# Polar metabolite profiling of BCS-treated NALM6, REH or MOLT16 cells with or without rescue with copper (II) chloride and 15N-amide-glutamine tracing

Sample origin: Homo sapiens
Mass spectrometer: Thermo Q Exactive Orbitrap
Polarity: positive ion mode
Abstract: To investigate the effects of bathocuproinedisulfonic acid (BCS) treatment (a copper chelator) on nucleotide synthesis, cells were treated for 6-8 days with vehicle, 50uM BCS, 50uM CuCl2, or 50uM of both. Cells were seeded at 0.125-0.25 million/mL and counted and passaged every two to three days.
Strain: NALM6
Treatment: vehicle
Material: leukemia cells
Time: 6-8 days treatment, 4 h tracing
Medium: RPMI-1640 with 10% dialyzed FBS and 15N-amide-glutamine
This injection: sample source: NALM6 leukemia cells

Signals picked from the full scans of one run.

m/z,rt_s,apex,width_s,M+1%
172.141,1177,8.9e4,19,-
798.746,1177,7.6e4,10,-
944.725,1177,7.4e4,7,-
984.745,1177,6.3e4,6,-
776.761,1177,6.1e4,6,-
502.813,1178,4.4e5,12,-
568.782,1178,4.2e5,10,-
418.855,1178,3.2e5,12,-
440.837,1178,3.0e5,10,-
312.891,1178,2.6e5,12,-
524.821,1178,2.2e5,9,-
502.838,1178,2.1e5,10,-
480.856,1178,2.0e5,12,-
608.803,1178,2.0e5,10,-
586.820,1178,1.8e5,10,-
674.742,1178,1.6e5,12,-
714.763,1178,1.6e5,9,-
732.800,1178,1.6e5,9,-
546.804,1178,1.5e5,10,-
542.858,1178,1.5e5,12,-
564.837,1178,1.5e5,10,-
838.759,1178,1.2e5,12,-
754.778,1178,1.2e5,6,-
128.107,1178,1.0e5,30,-
436.840,1178,1.0e5,12,-
309.226,1178,6.8e4,26,-
334.873,1180,5.3e5,12,-
244.190,1180,2.7e5,34,-
224.912,1180,2.7e5,13,-
584.757,1180,2.1e5,10,-
268.901,1180,1.6e5,15,-
540.795,1180,1.3e5,9,-
624.773,1180,1.3e5,9,-
708.754,1180,1.1e5,7,-
690.717,1180,1.0e5,8,-
748.769,1180,9.5e4,10,-
330.875,1180,9.2e4,10,-
624.747,1180,9.0e4,8,-
480.791,1180,7.3e4,9,-
832.756,1180,6.9e4,8,-
412.821,1181,6.7e5,11,-
478.793,1181,4.6e5,9,-
518.787,1181,2.4e5,9,-
228.909,1181,1.9e5,14,-
686.772,1181,1.7e5,8,-
186.918,1181,1.7e5,15,-
144.934,1181,1.5e5,12,-
518.812,1181,1.4e5,9,-
602.794,1181,1.3e5,9,-
562.774,1181,1.3e5,8,-
580.812,1181,1.3e5,9,-
664.792,1181,1.3e5,12,-
646.755,1181,1.1e5,8,-
414.819,1181,1.0e5,8,-
724.729,1181,1.0e5,6,-
668.740,1181,1.0e5,9,-
730.738,1181,9.3e4,7,-
752.716,1181,7.1e4,6,-
144.935,1181,6.8e4,11,-
640.721,1181,5.8e4,12,-
600.732,1183,2.0e5,9,-
434.829,1183,1.9e5,12,-
456.811,1183,1.9e5,11,-
534.762,1183,1.8e5,9,-
144.923,1183,1.7e5,22,-
144.922,1183,1.6e5,17,-
496.831,1183,1.4e5,11,-
558.829,1183,1.3e5,11,-
374.826,1183,1.2e5,11,-
578.750,1183,1.2e5,8,-
412.846,1183,1.1e5,12,-
640.747,1183,1.1e5,8,-
702.746,1183,1.1e5,8,-
662.731,1183,1.1e5,6,-
196.938,1183,9.5e4,17,-
684.710,1183,8.5e4,8,-
706.692,1183,6.8e4,8,-
144.920,1183,6.5e4,17,-
786.727,1183,6.5e4,8,-
768.692,1183,6.4e4,6,-
722.666,1183,6.2e4,6,-
428.795,1184,5.1e5,11,-
494.768,1184,4.1e5,9,-
350.846,1184,3.7e5,12,-
534.787,1184,1.5e5,11,-
472.785,1184,1.5e5,12,-
616.702,1184,1.3e5,9,-
718.721,1184,1.3e5,9,-
160.893,1184,1.2e5,18,-
680.762,1184,1.2e5,11,-
618.765,1184,1.1e5,9,-
656.722,1184,1.0e5,9,-
634.739,1184,9.8e4,12,-
556.766,1184,9.8e4,8,-
228.232,1184,8.8e4,31,-
678.702,1184,8.6e4,12,-
496.766,1184,8.6e4,9,-
594.724,1184,7.7e4,15,-
700.685,1184,7.3e4,11,-
740.704,1184,6.9e4,8,-
352.844,1184,5.9e4,9,-
510.742,1186,3.6e5,11,-
450.803,1186,1.8e5,14,-
328.864,1186,1.7e5,15,-
390.800,1186,1.5e5,12,-
574.803,1186,1.5e5,14,-
446.767,1186,1.2e5,14,-
144.933,1186,1.2e5,16,-
696.738,1186,1.1e5,11,-
550.737,1186,1.0e5,12,-
596.786,1186,1.0e5,11,-
512.740,1186,1.0e5,12,-
572.740,1186,9.8e4,12,-
240.886,1186,9.3e4,11,-
834.653,1186,8.7e4,9,-
430.793,1186,8.4e4,9,-
756.673,1186,7.6e4,9,-
796.691,1186,6.8e4,18,-
780.713,1186,6.6e4,19,-
818.675,1186,6.4e4,8,-
902.660,1186,6.2e4,6,-
284.875,1186,6.1e4,14,-
444.769,1187,3.3e5,17,-
80.954,1187,2.7e5,21,-
202.892,1187,2.7e5,20,-
526.716,1187,2.6e5,17,-
512.804,1187,1.9e5,12,-
488.760,1187,1.7e5,14,-
612.756,1187,1.7e5,14,-
428.820,1187,1.5e5,15,-
160.907,1187,1.4e5,17,-
734.696,1187,1.4e5,9,-
156.946,1187,1.1e5,21,-
650.714,1187,1.1e5,15,-
566.706,1187,1.0e5,12,-
610.694,1187,9.4e4,9,-
632.677,1187,9.2e4,17,-
368.818,1187,8.3e4,18,-
694.676,1187,6.9e4,14,-
772.648,1187,6.1e4,14,-
119.086,1189,5.4e5,8,-
366.820,1189,3.2e5,17,-
324.829,1189,3.1e5,15,-
160.896,1189,2.0e5,18,-
244.883,1189,1.6e5,20,-
164.898,1189,1.4e5,18,-
750.666,1189,1.3e5,15,-
550.761,1189,1.2e5,14,-
176.866,1189,1.0e5,15,-
648.651,1189,9.4e4,15,-
672.697,1189,9.3e4,11,-
714.711,1189,6.1e4,8,-
129.102,1189,6.0e4,26,-
934.608,1189,6.0e4,9,-
212.095,1190,6.9e5,36,9
404.776,1190,6.0e5,17,-
460.744,1190,2.8e5,15,-
344.838,1190,2.1e5,17,-
160.895,1190,2.0e5,17,-
528.779,1190,1.8e5,17,-
504.734,1190,1.7e5,15,-
712.712,1190,1.6e5,14,-
590.778,1190,1.5e5,17,-
588.715,1190,8.5e4,12,-
313.142,1190,8.0e4,31,-
626.669,1190,7.3e4,14,-
850.621,1190,7.3e4,12,-
812.669,1190,7.1e4,14,-
446.792,1190,6.0e4,14,-
382.794,1192,4.3e5,15,-
340.802,1192,3.2e5,15,-
542.691,1192,2.2e5,14,-
444.795,1192,2.1e5,15,-
466.777,1192,2.0e5,17,-
628.731,1192,1.7e5,15,-
406.774,1192,1.6e5,17,-
728.687,1192,1.4e5,14,-
384.792,1192,1.3e5,14,-
239.148,1192,1.3e5,39,-
688.666,1192,1.0e5,14,-
528.714,1192,1.0e5,17,-
239.139,1192,9.5e4,34,-
362.810,1192,8.3e4,12,-
238.891,1192,8.1e4,17,-
582.681,1192,7.8e4,14,-
730.686,1192,6.9e4,12,-
664.625,1192,6.8e4,12,-
506.732,1192,6.4e4,15,-
630.730,1192,6.4e4,15,-
544.754,1193,2.3e5,14,-
644.706,1193,2.2e5,12,-
163.112,1193,2.0e5,40,-
476.717,1193,2.0e5,12,-
462.742,1193,1.4e5,14,-
766.640,1193,1.2e5,12,-
608.750,1193,9.9e4,12,-
262.855,1193,9.8e4,14,-
522.706,1193,8.9e4,11,-
620.660,1193,8.8e4,14,-
546.752,1193,8.2e4,14,-
322.856,1193,7.8e4,15,-
604.690,1193,7.7e4,14,-
198.186,1193,7.2e4,30,-
828.644,1193,6.7e4,11,-
642.643,1193,6.7e4,14,-
710.650,1193,6.4e4,14,-
768.640,1193,6.1e4,11,-
420.750,1195,4.7e5,14,-
260.857,1195,4.2e5,14,-
482.751,1195,2.3e5,12,-
170.097,1195,1.9e5,44,-
558.661,1195,1.5e5,11,-
176.867,1195,1.4e5,12,-
566.732,1195,1.3e5,14,-
278.828,1195,1.3e5,11,-
164.067,1195,1.1e5,34,-
429.238,1195,1.1e5,18,35
544.689,1195,9.4e4,12,-
160.910,1195,8.4e4,15,-
484.750,1195,7.1e4,12,-
119.090,1195,6.6e4,33,-
663.683,1195,5.9e4,8,-
742.600,1195,5.9e4,8,-
360.812,1196,2.6e5,14,-
582.707,1196,1.7e5,12,-
172.133,1196,1.5e5,40,-
372.750,1196,1.4e5,8,-
782.615,1196,1.3e5,9,-
234.839,1196,1.2e5,11,-
338.830,1196,9.4e4,9,-
416.740,1196,8.7e4,8,-
562.722,1196,8.1e4,9,44
668.688,1196,7.2e4,12,-
966.553,1196,6.0e4,6,-
218.866,1198,3.5e5,15,-
398.768,1198,3.3e5,12,-
460.769,1198,2.4e5,11,-
622.723,1198,2.1e5,11,-
606.753,1198,2.0e5,14,-
414.742,1198,1.8e5,9,-
660.680,1198,1.7e5,9,-
520.708,1198,1.7e5,12,-
744.662,1198,1.6e5,11,-
666.689,1198,1.5e5,14,-
682.658,1198,1.2e5,11,-
598.681,1198,1.1e5,9,-
560.659,1198,9.4e4,9,-
462.767,1198,8.5e4,12,-
746.661,1198,8.4e4,11,-
704.641,1198,8.4e4,11,-
684.658,1198,7.8e4,8,-
119.040,1198,7.7e4,34,-
784.614,1198,7.4e4,8,-
173.201,1198,7.0e4,33,-
804.597,1198,6.9e4,11,-
882.570,1198,6.7e4,9,-
494.689,1198,6.7e4,8,-
522.770,1198,5.9e4,15,-
